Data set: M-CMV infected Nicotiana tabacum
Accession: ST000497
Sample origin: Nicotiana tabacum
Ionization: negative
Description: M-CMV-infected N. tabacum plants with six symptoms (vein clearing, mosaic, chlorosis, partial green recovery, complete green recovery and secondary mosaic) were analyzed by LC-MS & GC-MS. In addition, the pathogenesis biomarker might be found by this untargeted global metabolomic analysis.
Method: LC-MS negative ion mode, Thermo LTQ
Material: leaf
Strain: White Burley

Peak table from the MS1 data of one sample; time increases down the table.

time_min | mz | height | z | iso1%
4.88 | 611.4 | 5.5e2 | - | -
4.88 | 505.4 | 4.5e3 | 1 | 34
4.88 | 312.3 | 2.3e3 | - | -
4.88 | 413.3 | 2.2e3 | - | -
4.88 | 425.1 | 2.2e3 | - | -
4.88 | 589.0 | 2.0e3 | - | -
4.88 | 521.4 | 2.0e3 | 1 | 35
4.88 | 160.2 | 1.4e3 | - | -
4.88 | 603.3 | 8.7e2 | - | -
4.88 | 416.0 | 6.8e2 | - | -
4.88 | 694.8 | 6.8e2 | - | -
4.88 | 693.5 | 6.7e2 | - | -
4.88 | 428.2 | 6.1e2 | - | -
4.88 | 625.3 | 5.6e2 | - | -
4.88 | 610.6 | 5.4e2 | - | -
4.88 | 535.1 | 5.2e2 | - | -
4.89 | 197.1 | 3.3e3 | - | -
4.89 | 382.1 | 2.2e3 | - | -
4.89 | 380.1 | 2.2e3 | - | -
4.89 | 144.2 | 2.0e3 | - | -
4.89 | 456.6 | 8.2e2 | - | -
4.89 | 196.2 | 7.6e2 | - | -
4.89 | 392.2 | 5.2e2 | - | -
4.89 | 486.5 | 5.2e2 | - | -
4.90 | 423.3 | 4.2e3 | 1 | 33
4.90 | 381.2 | 2.2e3 | - | -
4.90 | 482.6 | 1.9e3 | - | -
4.90 | 372.3 | 1.4e3 | - | -
4.90 | 769.2 | 1.3e3 | - | -
4.90 | 335.2 | 1.3e3 | - | -
4.90 | 699.3 | 9.4e2 | - | -
4.90 | 441.4 | 8.7e2 | - | -
4.90 | 378.6 | 7.8e2 | - | -
4.90 | 729.4 | 6.9e2 | - | -
4.90 | 712.6 | 6.4e2 | - | -
4.90 | 730.5 | 6.0e2 | - | -
4.90 | 696.6 | 5.9e2 | - | -
4.90 | 687.5 | 5.4e2 | - | -
4.90 | 690.5 | 5.3e2 | - | -
4.90 | 539.4 | 5.2e2 | - | -
4.90 | 429.2 | 5.1e2 | - | -
4.91 | 339.3 | 2.3e3 | - | -
4.91 | 499.2 | 1.6e3 | - | -
4.91 | 282.6 | 1.3e3 | - | -
4.91 | 201.1 | 1.2e3 | - | -
4.91 | 326.2 | 9.7e2 | - | -
4.91 | 697.1 | 8.1e2 | - | -
4.91 | 703.7 | 6.3e2 | - | -
4.91 | 670.6 | 6.0e2 | - | -
4.91 | 514.8 | 5.9e2 | - | -
4.91 | 466.4 | 5.4e2 | - | -
4.92 | 254.4 | 1.4e3 | - | -
4.92 | 606.3 | 7.7e2 | - | -
4.92 | 358.3 | 6.9e2 | - | -
4.92 | 646.4 | 5.7e2 | - | -
4.92 | 390.1 | 5.3e2 | - | -
4.92 | 529.5 | 5.3e2 | - | -
4.92 | 562.3 | 5.1e2 | - | -
4.92 | 393.2 | 2.2e3 | - | -
4.92 | 667.5 | 2.1e3 | 1 | 44
4.92 | 626.4 | 1.3e3 | - | -
4.92 | 306.3 | 1.1e3 | - | -
4.92 | 361.1 | 8.5e2 | - | -
4.92 | 476.5 | 7.5e2 | - | -
4.92 | 607.4 | 7.2e2 | - | -
4.92 | 802.5 | 6.7e2 | - | -
4.92 | 654.6 | 6.7e2 | - | -
4.92 | 430.4 | 5.5e2 | - | -
4.92 | 676.8 | 5.4e2 | - | -
4.92 | 689.5 | 5.4e2 | - | -
4.93 | 277.3 | 4.9e3 | - | -
4.93 | 109.0 | 3.1e3 | - | -
4.93 | 344.5 | 2.2e3 | - | -
4.93 | 276.2 | 1.6e3 | - | -
4.93 | 401.3 | 1.5e3 | - | -
4.93 | 96.2 | 1.4e3 | - | -
4.93 | 759.4 | 1.3e3 | 1 | 52
4.93 | 457.2 | 1.0e3 | 1 | 44
4.93 | 713.0 | 9.4e2 | - | -
4.93 | 420.4 | 6.7e2 | - | -
4.93 | 873.0 | 6.6e2 | - | -
4.93 | 525.3 | 6.1e2 | - | -
4.93 | 487.3 | 5.9e2 | - | -
4.93 | 566.6 | 5.8e2 | - | -
4.93 | 675.5 | 5.8e2 | - | -
4.93 | 537.5 | 5.2e2 | - | -
4.94 | 435.2 | 5.4e3 | 1 | 27
4.94 | 263.3 | 3.9e3 | - | -
4.94 | 503.3 | 1.9e3 | 1 | 52
4.94 | 551.2 | 1.5e3 | - | -
4.94 | 587.4 | 9.6e2 | - | -
4.94 | 322.3 | 7.6e2 | - | -
4.94 | 479.4 | 6.3e2 | - | -
4.94 | 671.6 | 5.6e2 | - | -
4.94 | 304.4 | 5.1e2 | - | -
4.95 | 238.3 | 1.0e3 | - | -
4.95 | 539.1 | 6.9e2 | - | -
4.95 | 687.8 | 5.8e2 | - | -
4.95 | 644.6 | 5.7e2 | - | -
4.95 | 580.2 | 5.6e2 | - | -
4.95 | 601.4 | 5.4e2 | - | -
4.96 | 591.4 | 9.7e2 | - | -
4.96 | 873.6 | 9.5e2 | - | -
4.96 | 581.4 | 7.0e2 | - | -
4.96 | 378.3 | 6.5e2 | - | -
4.96 | 577.0 | 6.0e2 | - | -
4.96 | 590.5 | 5.2e2 | - | -
4.97 | 320.5 | 9.7e2 | - | -
4.97 | 220.4 | 7.5e2 | - | -
4.97 | 641.6 | 5.1e2 | - | -
4.97 | 569.4 | 3.2e3 | - | -
4.97 | 563.4 | 1.3e3 | - | -
4.97 | 652.4 | 5.7e2 | - | -
4.97 | 364.3 | 5.1e2 | - | -
4.98 | 236.2 | 1.5e3 | - | -
4.98 | 140.2 | 6.7e2 | - | -
4.98 | 862.3 | 6.4e2 | - | -
4.98 | 588.5 | 6.3e2 | - | -
4.98 | 664.4 | 6.2e2 | - | -
4.98 | 790.5 | 6.1e2 | - | -
4.98 | 757.5 | 5.2e2 | - | -
4.99 | 699.3 | 5.5e3 | 1 | 26
4.99 | 323.2 | 4.9e3 | 1 | 27
4.99 | 698.6 | 1.6e3 | - | -
4.99 | 238.5 | 8.2e2 | - | -
4.99 | 721.2 | 8.1e2 | - | -
4.99 | 931.4 | 7.6e2 | - | -
4.99 | 550.8 | 7.2e2 | - | -
4.99 | 648.2 | 6.9e2 | - | -
4.99 | 744.6 | 6.4e2 | - | -
4.99 | 524.7 | 5.6e2 | - | -
5.00 | 410.3 | 1.9e3 | - | -
5.00 | 412.3 | 1.1e3 | - | -
5.00 | 384.2 | 9.6e2 | - | -
5.00 | 743.6 | 8.1e2 | - | -
5.00 | 419.2 | 7.3e2 | - | -
5.00 | 468.5 | 6.9e2 | - | -
5.00 | 407.3 | 6.8e2 | - | -
5.00 | 781.5 | 6.7e2 | - | -
5.00 | 512.5 | 6.7e2 | - | -
5.00 | 478.4 | 6.3e2 | - | -
5.00 | 697.5 | 6.0e2 | - | -
5.00 | 834.7 | 5.6e2 | - | -
5.00 | 735.2 | 5.3e2 | - | -
5.00 | 659.8 | 5.3e2 | - | -
5.01 | 229.0 | 2.9e3 | - | -
5.01 | 519.3 | 2.7e3 | 1 | 28
5.01 | 383.2 | 2.3e3 | - | -
5.01 | 583.4 | 1.3e3 | - | -
5.01 | 889.1 | 9.5e2 | - | -
5.01 | 613.4 | 6.8e2 | - | -
5.01 | 586.4 | 5.8e2 | - | -
5.01 | 827.5 | 5.7e2 | - | -
5.01 | 511.4 | 5.2e2 | - | -
5.01 | 372.6 | 1.8e3 | - | -
5.01 | 142.3 | 1.2e3 | - | -
5.01 | 651.4 | 1.0e3 | - | -
5.01 | 559.4 | 9.5e2 | - | -
5.01 | 664.7 | 6.4e2 | - | -
5.01 | 888.2 | 6.3e2 | - | -
5.01 | 640.8 | 5.5e2 | - | -
5.01 | 820.6 | 5.0e2 | - | -
5.02 | 250.2 | 5.3e3 | - | -
5.02 | 505.4 | 4.4e3 | 1 | 34
5.02 | 160.4 | 1.5e3 | - | -
5.02 | 695.4 | 5.7e2 | - | -
5.02 | 536.9 | 5.7e2 | - | -
5.02 | 672.6 | 5.3e2 | - | -
5.02 | 661.5 | 5.2e2 | - | -
5.03 | 273.2 | 2.5e3 | - | -
5.03 | 330.4 | 1.6e3 | - | -
5.03 | 457.4 | 1.2e3 | - | -
5.03 | 639.5 | 9.3e2 | - | -
5.03 | 541.4 | 7.5e2 | - | -
5.03 | 558.4 | 6.8e2 | - | -
5.03 | 574.4 | 5.8e2 | - | -
5.04 | 365.4 | 4.7e3 | - | -
5.04 | 427.3 | 4.6e3 | - | -
5.04 | 221.2 | 2.9e3 | - | -
5.04 | 474.7 | 2.7e3 | - | -
5.04 | 235.3 | 2.7e3 | - | -
5.04 | 449.3 | 2.5e3 | 1 | 37
5.04 | 307.3 | 2.4e3 | - | -
5.04 | 239.1 | 2.4e3 | - | -
5.04 | 603.5 | 1.6e3 | 1 | 46
5.04 | 481.5 | 1.1e3 | - | -
5.04 | 282.3 | 1.0e3 | - | -
5.04 | 480.6 | 9.2e2 | - | -
5.04 | 657.3 | 8.7e2 | - | -
5.04 | 627.4 | 8.2e2 | - | -
5.04 | 645.3 | 7.7e2 | - | -
5.04 | 528.5 | 7.1e2 | - | -
5.04 | 602.6 | 6.9e2 | - | -
5.04 | 553.3 | 6.8e2 | - | -
5.04 | 555.4 | 5.8e2 | - | -
5.04 | 452.5 | 5.3e2 | - | -
5.04 | 723.6 | 5.2e2 | - | -
5.04 | 863.1 | 5.1e2 | - | -
5.05 | 707.4 | 2.5e3 | 1 | 56
5.05 | 605.4 | 1.6e3 | 1 | 55
5.05 | 490.7 | 8.8e2 | - | -
5.05 | 424.7 | 8.5e2 | - | -
5.05 | 420.7 | 8.5e2 | - | -
5.05 | 406.8 | 8.3e2 | - | -
5.05 | 705.3 | 7.5e2 | - | -
5.05 | 710.3 | 7.5e2 | - | -
5.05 | 833.4 | 6.8e2 | - | -
5.05 | 649.4 | 6.8e2 | - | -
5.05 | 642.6 | 6.4e2 | - | -
5.05 | 752.7 | 5.9e2 | - | -
5.05 | 665.5 | 5.8e2 | - | -
5.06 | 223.2 | 3.6e3 | - | -
5.06 | 593.2 | 2.4e3 | - | -
5.06 | 144.3 | 2.2e3 | - | -
5.06 | 394.2 | 1.1e3 | - | -
5.06 | 303.3 | 9.0e2 | - | -
5.06 | 816.7 | 6.9e2 | - | -
5.06 | 632.9 | 6.2e2 | - | -
5.06 | 516.3 | 5.3e2 | - | -
5.06 | 794.6 | 5.2e2 | - | -
5.06 | 432.2 | 3.2e3 | - | -
5.06 | 280.3 | 2.9e3 | - | -
5.06 | 362.6 | 1.0e3 | - | -
5.06 | 494.4 | 9.5e2 | - | -
5.06 | 713.7 | 8.5e2 | - | -
5.06 | 712.7 | 8.2e2 | - | -
5.06 | 615.4 | 7.2e2 | - | -
5.06 | 663.4 | 7.1e2 | - | -
5.06 | 612.8 | 7.0e2 | - | -
5.06 | 584.7 | 7.0e2 | - | -
5.07 | 247.1 | 3.1e3 | - | -
5.07 | 409.1 | 1.9e3 | - | -
5.07 | 493.4 | 1.1e3 | - | -
5.07 | 308.4 | 1.0e3 | - | -
5.07 | 818.1 | 8.8e2 | - | -
5.07 | 681.5 | 7.3e2 | - | -
5.07 | 479.3 | 7.3e2 | - | -
5.07 | 657.6 | 5.6e2 | - | -
5.08 | 380.4 | 3.0e3 | - | -
5.08 | 886.7 | 1.6e3 | - | -
5.08 | 482.5 | 1.4e3 | - | -
5.08 | 567.2 | 9.0e2 | - | -
5.08 | 641.5 | 7.8e2 | - | -
5.08 | 805.0 | 7.1e2 | - | -
5.08 | 537.4 | 6.8e2 | - | -
5.08 | 258.3 | 5.5e2 | - | -
5.08 | 539.6 | 5.5e2 | - | -
5.09 | 396.2 | 2.7e3 | - | -
5.09 | 499.3 | 1.4e3 | - | -
5.09 | 697.3 | 1.3e3 | - | -
5.09 | 453.2 | 7.2e2 | - | -
5.09 | 594.0 | 7.1e2 | - | -
5.09 | 766.9 | 6.8e2 | - | -
5.09 | 458.4 | 6.3e2 | - | -
5.09 | 686.7 | 6.2e2 | - | -
5.09 | 510.3 | 5.9e2 | - | -
5.10 | 689.2 | 2.6e3 | - | -
5.10 | 440.5 | 1.3e3 | - | -
5.10 | 481.3 | 8.4e2 | - | -
5.10 | 579.2 | 4.6e3 | 1 | 42
5.10 | 545.3 | 3.0e3 | 1 | 32
5.10 | 791.5 | 1.5e3 | 1 | 41
5.10 | 286.4 | 1.3e3 | - | -
5.10 | 408.4 | 1.0e3 | - | -
5.10 | 860.5 | 8.3e2 | - | -
5.10 | 542.6 | 7.9e2 | - | -
5.10 | 494.8 | 7.8e2 | - | -
5.10 | 426.3 | 6.9e2 | - | -
5.10 | 518.5 | 6.6e2 | - | -
5.10 | 575.5 | 5.0e2 | - | -
5.11 | 194.2 | 5.5e3 | - | -
5.11 | 367.3 | 4.0e3 | - | -
5.11 | 621.3 | 2.1e3 | - | -
5.11 | 195.2 | 1.4e3 | - | -
5.11 | 591.1 | 1.1e3 | - | -
5.11 | 392.5 | 1.0e3 | - | -
5.11 | 544.5 | 9.0e2 | - | -
5.11 | 685.4 | 8.3e2 | - | -
5.11 | 700.7 | 7.9e2 | - | -
5.11 | 597.6 | 7.3e2 | - | -
5.11 | 610.3 | 6.5e2 | - | -
5.12 | 321.2 | 4.5e3 | - | -
5.12 | 322.3 | 3.7e3 | - | -
5.12 | 501.3 | 2.6e3 | 1 | 42
5.12 | 131.1 | 2.5e3 | - | -
5.12 | 237.2 | 2.5e3 | - | -
5.12 | 378.3 | 1.2e3 | - | -
5.12 | 631.3 | 1.1e3 | - | -
5.12 | 196.3 | 9.7e2 | - | -
5.12 | 496.5 | 7.9e2 | - | -
5.12 | 452.5 | 6.1e2 | - | -
5.12 | 533.3 | 5.1e2 | - | -
5.13 | 287.4 | 4.0e3 | - | -
5.13 | 912.8 | 3.9e3 | - | -
5.13 | 206.4 | 2.3e3 | - | -
5.13 | 377.3 | 2.0e3 | - | -
5.13 | 500.4 | 1.1e3 | - | -
5.13 | 471.4 | 1.0e3 | - | -
5.13 | 624.4 | 9.9e2 | - | -
5.13 | 414.4 | 9.4e2 | - | -
5.13 | 421.4 | 9.3e2 | - | -
5.13 | 846.4 | 9.1e2 | - | -
5.13 | 508.5 | 7.9e2 | - | -
5.13 | 981.6 | 7.8e2 | - | -
5.13 | 781.5 | 7.1e2 | - | -
5.13 | 562.5 | 5.0e2 | - | -
5.13 | 699.2 | 2.6e3 | - | -
5.13 | 463.4 | 1.6e3 | - | -
5.13 | 698.3 | 1.3e3 | - | -
5.14 | 619.3 | 3.9e3 | - | -
5.14 | 620.6 | 2.1e3 | - | -
5.14 | 272.6 | 1.7e3 | - | -
5.14 | 306.4 | 1.6e3 | - | -
5.14 | 215.2 | 1.2e3 | - | -
5.14 | 488.4 | 1.1e3 | - | -
5.14 | 495.4 | 1.1e3 | - | -
5.14 | 517.4 | 8.8e2 | - | -
5.14 | 530.4 | 8.3e2 | - | -
5.14 | 426.6 | 7.9e2 | - | -
5.14 | 618.6 | 7.7e2 | - | -
5.14 | 531.3 | 7.5e2 | - | -
5.14 | 672.6 | 7.0e2 | - | -
5.14 | 776.4 | 6.3e2 | - | -
5.15 | 288.2 | 3.6e3 | - | -
5.15 | 619.1 | 2.1e3 | - | -
5.15 | 328.5 | 2.0e3 | - | -
5.15 | 537.5 | 1.0e3 | - | -
5.15 | 261.3 | 8.8e2 | - | -
5.15 | 535.4 | 8.7e2 | - | -
5.15 | 587.7 | 8.4e2 | - | -
5.15 | 844.6 | 8.1e2 | 1 | 84
5.15 | 556.5 | 8.0e2 | - | -
5.15 | 470.5 | 7.2e2 | - | -
5.15 | 867.6 | 6.6e2 | - | -
5.16 | 249.3 | 4.3e3 | - | -
5.16 | 627.4 | 1.8e3 | - | -
5.16 | 643.4 | 1.7e3 | - | -
5.16 | 629.4 | 1.5e3 | - | -
5.16 | 652.8 | 1.3e3 | - | -
5.16 | 797.6 | 1.0e3 | - | -
5.16 | 543.4 | 1.0e3 | - | -
5.16 | 630.3 | 9.9e2 | - | -
5.16 | 668.7 | 8.3e2 | - | -
5.16 | 539.3 | 6.0e2 | - | -
5.17 | 921.5 | 2.5e3 | 1 | 52
5.17 | 111.1 | 1.5e3 | - | -
5.17 | 272.4 | 1.3e3 | - | -
5.17 | 671.5 | 8.9e2 | - | -
5.17 | 729.6 | 7.7e2 | - | -
5.17 | 605.6 | 6.7e2 | - | -
5.17 | 615.2 | 6.7e2 | - | -
5.18 | 381.3 | 4.0e3 | 1 | 29
5.18 | 310.6 | 2.8e3 | - | -
5.18 | 420.8 | 1.1e3 | - | -
5.18 | 857.5 | 1.1e3 | - | -
5.18 | 653.4 | 7.5e2 | - | -
5.18 | 681.6 | 1.3e3 | 1 | 69
5.18 | 613.4 | 1.1e3 | - | -
5.18 | 498.5 | 8.7e2 | - | -
5.18 | 96.1 | 7.7e2 | - | -
5.18 | 815.6 | 7.3e2 | - | -
5.19 | 268.3 | 2.6e3 | - | -
5.19 | 594.3 | 2.4e3 | - | -
5.19 | 592.6 | 1.7e3 | - | -
5.19 | 86.4 | 1.6e3 | - | -
5.19 | 523.4 | 1.1e3 | - | -
5.19 | 266.4 | 9.0e2 | - | -
5.19 | 611.5 | 8.6e2 | - | -
5.20 | 264.4 | 4.0e3 | - | -
5.20 | 290.3 | 3.0e3 | - | -
5.20 | 461.4 | 2.5e3 | 1 | 44
5.20 | 509.3 | 1.5e3 | - | -
5.20 | 487.4 | 1.1e3 | - | -
5.20 | 818.5 | 1.1e3 | - | -
5.20 | 803.5 | 7.8e2 | - | -
5.20 | 247.2 | 7.7e2 | - | -
5.20 | 705.6 | 6.9e2 | - | -
5.21 | 344.5 | 5.4e3 | - | -
5.21 | 697.6 | 3.7e3 | - | -
5.21 | 695.6 | 3.4e3 | - | -
5.21 | 358.3 | 3.2e3 | - | -
5.21 | 467.4 | 2.9e3 | - | -
5.21 | 383.4 | 2.7e3 | - | -
5.21 | 497.4 | 1.7e3 | - | -
5.21 | 453.4 | 1.5e3 | - | -
5.21 | 671.1 | 1.5e3 | - | -
5.21 | 416.3 | 1.4e3 | - | -
5.21 | 308.4 | 1.4e3 | - | -
5.21 | 402.4 | 1.2e3 | - | -
5.21 | 512.8 | 1.2e3 | - | -
5.21 | 747.5 | 1.2e3 | - | -
5.21 | 757.5 | 1.1e3 | - | -
5.21 | 762.4 | 9.6e2 | - | -
5.21 | 280.5 | 8.4e2 | - | -
5.21 | 742.8 | 7.8e2 | - | -
5.21 | 641.7 | 7.0e2 | - | -
5.21 | 500.5 | 6.2e2 | - | -
5.21 | 614.3 | 5.5e2 | - | -
5.22 | 193.2 | 5.5e3 | - | -
5.22 | 395.4 | 5.2e3 | - | -
